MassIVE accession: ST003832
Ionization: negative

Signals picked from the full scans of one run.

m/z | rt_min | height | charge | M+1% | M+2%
199.025 | 7.19 | 4.4e4 | - | - | -
549.090 | 7.19 | 4.2e4 | - | - | -
244.047 | 7.19 | 4.2e4 | - | - | -
480.104 | 7.19 | 4.2e4 | - | - | -
163.061 | 7.19 | 4.1e4 | - | - | -
537.090 | 7.19 | 3.8e4 | - | - | -
396.085 | 7.19 | 3.7e4 | - | - | -
290.089 | 7.19 | 3.7e4 | - | - | -
493.101 | 7.21 | 2.3e5 | 1 | 27 | -
348.075 | 7.21 | 1.8e5 | 1 | 31 | 27
468.105 | 7.21 | 6.8e4 | - | - | -
435.095 | 7.21 | 6.1e4 | - | - | -
347.079 | 7.21 | 5.3e4 | - | - | -
490.088 | 7.21 | 4.3e4 | - | - | -
223.046 | 7.21 | 5.5e5 | - | - | -
323.063 | 7.21 | 5.4e5 | - | - | -
453.105 | 7.21 | 3.5e5 | - | - | -
469.101 | 7.21 | 3.3e5 | 1 | 17 | -
293.052 | 7.21 | 2.8e5 | 1 | 17 | -
207.051 | 7.21 | 2.7e5 | - | - | -
247.046 | 7.21 | 2.6e5 | 1 | 9 | -
277.057 | 7.21 | 2.3e5 | - | - | -
247.027 | 7.21 | 2.2e5 | - | - | -
116.035 | 7.21 | 1.8e5 | - | - | -
491.085 | 7.21 | 1.7e5 | - | - | -
305.070 | 7.21 | 1.6e5 | 1 | 6 | -
415.074 | 7.21 | 1.5e5 | - | - | -
339.058 | 7.21 | 1.4e5 | - | - | -
171.067 | 7.21 | 1.4e5 | - | - | -
381.086 | 7.21 | 1.2e5 | 1 | 23 | -
291.036 | 7.21 | 1.1e5 | - | - | -
349.053 | 7.21 | 1.1e5 | - | - | -
132.030 | 7.21 | 9.5e4 | - | - | -
333.047 | 7.21 | 9.4e4 | - | - | -
335.062 | 7.21 | 9.0e4 | - | - | -
406.068 | 7.21 | 8.8e4 | - | - | -
403.070 | 7.21 | 8.6e4 | - | - | -
246.031 | 7.21 | 6.7e4 | - | - | -
250.057 | 7.21 | 6.7e4 | - | - | -
669.097 | 7.21 | 6.6e4 | - | - | -
231.032 | 7.21 | 6.3e4 | - | - | -
303.047 | 7.21 | 6.2e4 | - | - | -
128.982 | 7.21 | 6.1e4 | - | - | -
361.042 | 7.21 | 6.1e4 | - | - | -
256.094 | 7.21 | 6.0e4 | - | - | -
237.062 | 7.21 | 5.9e4 | - | - | -
872.162 | 7.21 | 5.3e4 | - | - | -
492.105 | 7.21 | 5.2e4 | - | - | -
259.130 | 7.21 | 4.9e4 | - | - | -
891.207 | 7.21 | 4.8e4 | - | - | -
366.074 | 7.21 | 4.7e4 | - | - | -
300.073 | 7.21 | 4.4e4 | - | - | -
137.025 | 7.21 | 4.4e4 | - | - | -
509.079 | 7.21 | 4.2e4 | - | - | -
362.073 | 7.21 | 4.0e4 | - | - | -
823.106 | 7.21 | 3.8e4 | - | - | -
157.026 | 7.24 | 4.6e5 | - | - | -
127.004 | 7.24 | 3.3e5 | - | - | -
113.036 | 7.24 | 3.2e5 | - | - | -
142.015 | 7.24 | 3.1e5 | - | - | -
393.084 | 7.24 | 2.7e5 | - | - | -
143.035 | 7.24 | 2.4e5 | - | - | -
186.017 | 7.24 | 2.1e5 | - | - | -
157.015 | 7.24 | 1.0e5 | - | - | -
161.046 | 7.24 | 9.6e4 | - | - | -
426.105 | 7.24 | 8.9e4 | - | - | -
137.036 | 7.24 | 8.4e4 | - | - | -
251.078 | 7.24 | 5.8e4 | - | - | -
215.057 | 7.24 | 5.3e4 | - | - | -
273.073 | 7.24 | 5.1e4 | - | - | -
142.051 | 7.24 | 5.1e4 | - | - | -
124.004 | 7.24 | 5.0e4 | - | - | -
376.070 | 7.24 | 4.4e4 | - | - | -
536.108 | 7.24 | 4.1e4 | - | - | -
407.065 | 7.26 | 3.5e5 | - | - | -
321.064 | 7.26 | 2.4e5 | 1 | 14 | -
288.976 | 7.26 | 2.4e5 | - | - | -
275.041 | 7.26 | 2.2e5 | - | - | -
394.069 | 7.26 | 1.9e5 | - | - | -
367.070 | 7.26 | 1.6e5 | - | - | -
351.075 | 7.26 | 1.6e5 | - | - | -
395.084 | 7.26 | 1.5e5 | - | - | -
319.049 | 7.26 | 1.5e5 | - | - | -
367.053 | 7.26 | 1.5e5 | - | - | -
393.049 | 7.26 | 1.1e5 | - | - | -
275.022 | 7.26 | 8.4e4 | - | - | -
317.016 | 7.26 | 7.8e4 | - | - | -
349.042 | 7.26 | 6.4e4 | - | - | -
369.068 | 7.26 | 5.8e4 | - | - | -
467.086 | 7.26 | 4.6e4 | - | - | -
348.039 | 7.26 | 4.3e4 | - | - | -
418.068 | 7.26 | 4.2e4 | - | - | -
453.071 | 7.26 | 4.1e4 | - | - | -
435.060 | 7.26 | 3.9e4 | - | - | -
347.043 | 7.26 | 3.7e4 | - | - | -
189.041 | 7.26 | 3.0e5 | - | - | -
221.067 | 7.26 | 2.3e5 | - | - | -
176.020 | 7.26 | 1.6e5 | - | - | -
441.070 | 7.26 | 1.5e5 | 1 | 17 | -
270.102 | 7.26 | 1.5e5 | - | - | -
365.054 | 7.26 | 1.4e5 | - | - | -
273.026 | 7.26 | 7.6e4 | - | - | -
324.066 | 7.26 | 6.5e4 | - | - | -
208.010 | 7.26 | 6.4e4 | - | - | -
333.028 | 7.26 | 6.3e4 | - | - | -
191.011 | 7.26 | 6.1e4 | - | - | -
387.038 | 7.26 | 5.5e4 | - | - | -
937.209 | 7.26 | 5.4e4 | - | - | -
411.060 | 7.26 | 4.0e4 | - | - | -
129.014 | 7.26 | 4.0e4 | - | - | -
377.074 | 7.26 | 4.0e4 | - | - | -
173.002 | 7.26 | 3.9e4 | - | - | -
286.057 | 7.26 | 3.9e4 | - | - | -
323.027 | 7.28 | 5.9e4 | - | - | -
304.068 | 7.29 | 4.7e5 | - | - | -
537.073 | 7.29 | 2.9e5 | 1 | 27 | -
345.047 | 7.29 | 2.3e5 | - | - | -
379.034 | 7.29 | 2.2e5 | 1 | 15 | -
353.037 | 7.29 | 2.0e5 | 1 | 22 | -
245.031 | 7.29 | 1.8e5 | - | - | -
219.015 | 7.29 | 1.5e5 | - | - | -
346.060 | 7.29 | 1.4e5 | 1 | 17 | -
373.023 | 7.29 | 1.3e5 | - | - | -
249.062 | 7.29 | 1.1e5 | - | - | -
154.015 | 7.29 | 1.1e5 | - | - | -
341.037 | 7.29 | 1.1e5 | - | - | -
361.023 | 7.29 | 1.0e5 | - | - | -
307.031 | 7.29 | 9.7e4 | - | - | -
375.039 | 7.29 | 9.5e4 | - | - | -
279.073 | 7.29 | 7.8e4 | - | - | -
201.004 | 7.29 | 7.6e4 | - | - | -
330.065 | 7.29 | 7.4e4 | - | - | -
376.034 | 7.29 | 7.3e4 | - | - | -
281.052 | 7.29 | 7.3e4 | - | - | -
232.047 | 7.29 | 7.0e4 | - | - | -
368.048 | 7.29 | 6.8e4 | - | - | -
555.086 | 7.29 | 6.5e4 | - | - | -
451.091 | 7.29 | 6.5e4 | - | - | -
171.103 | 7.29 | 6.4e4 | - | - | -
378.037 | 7.29 | 6.2e4 | - | - | -
504.081 | 7.29 | 5.8e4 | 1 | 16 | -
263.041 | 7.29 | 5.7e4 | - | - | -
382.052 | 7.29 | 4.8e4 | - | - | -
224.050 | 7.29 | 4.7e4 | - | - | -
162.013 | 7.29 | 4.5e4 | - | - | -
545.059 | 7.29 | 4.3e4 | - | - | -
321.028 | 7.29 | 4.2e4 | - | - | -
505.063 | 7.29 | 4.1e4 | - | - | -
375.058 | 7.29 | 4.0e4 | - | - | -
293.033 | 7.29 | 3.8e4 | - | - | -
345.064 | 7.29 | 3.7e4 | - | - | -
146.025 | 7.29 | 3.6e4 | - | - | -
337.059 | 7.29 | 3.6e4 | - | - | -
349.023 | 7.31 | 6.1e4 | - | - | -
152.996 | 7.31 | 5.4e5 | - | - | -
130.999 | 7.31 | 3.0e5 | - | - | -
151.061 | 7.31 | 1.4e5 | - | - | -
901.141 | 7.31 | 8.1e4 | - | - | -
392.064 | 7.31 | 6.7e4 | - | - | -
245.078 | 7.31 | 6.1e4 | - | - | -
331.031 | 7.31 | 4.8e4 | - | - | -
360.027 | 7.31 | 3.8e4 | - | - | -
374.055 | 7.34 | 1.7e5 | - | - | -
104.036 | 7.34 | 1.2e5 | - | - | -
191.028 | 7.34 | 8.9e4 | - | - | -
129.024 | 7.34 | 6.7e4 | - | - | -
191.089 | 7.34 | 5.8e4 | - | - | -
393.038 | 7.34 | 5.2e4 | - | - | -
114.020 | 7.36 | 3.6e5 | - | - | -
113.996 | 7.36 | 7.7e4 | - | - | -
391.054 | 7.36 | 3.7e4 | - | - | -
345.084 | 7.38 | 4.9e4 | - | - | -
390.037 | 7.39 | 4.5e5 | - | - | -
228.052 | 7.39 | 2.9e5 | - | - | -
294.994 | 7.39 | 1.4e5 | - | - | -
191.011 | 7.39 | 1.2e5 | - | - | -
113.024 | 7.39 | 9.8e4 | - | - | -
126.905 | 7.39 | 9.7e4 | - | - | -
434.084 | 7.39 | 6.4e4 | - | - | -
157.051 | 7.39 | 6.2e4 | - | - | -
190.950 | 7.39 | 6.0e4 | - | - | -
159.015 | 7.39 | 5.9e4 | - | - | -
156.031 | 7.39 | 5.5e4 | - | - | -
345.028 | 7.41 | 3.8e5 | 1 | 14 | -
408.048 | 7.41 | 1.7e5 | - | - | -
404.053 | 7.41 | 1.4e5 | - | - | -
344.032 | 7.41 | 8.9e4 | - | - | -
265.057 | 7.41 | 3.3e5 | - | - | -
205.036 | 7.41 | 2.1e5 | - | - | -
289.021 | 7.41 | 1.9e5 | - | - | -
228.999 | 7.41 | 1.6e5 | - | - | -
226.997 | 7.41 | 1.3e5 | - | - | -
141.020 | 7.41 | 1.1e5 | - | - | -
372.972 | 7.41 | 1.0e5 | - | - | -
216.015 | 7.41 | 8.9e4 | - | - | -
421.079 | 7.41 | 8.2e4 | - | - | -
392.049 | 7.41 | 7.1e4 | - | - | -
193.036 | 7.41 | 5.5e4 | - | - | -
905.184 | 7.41 | 5.2e4 | - | - | -
443.014 | 7.41 | 5.2e4 | - | - | -
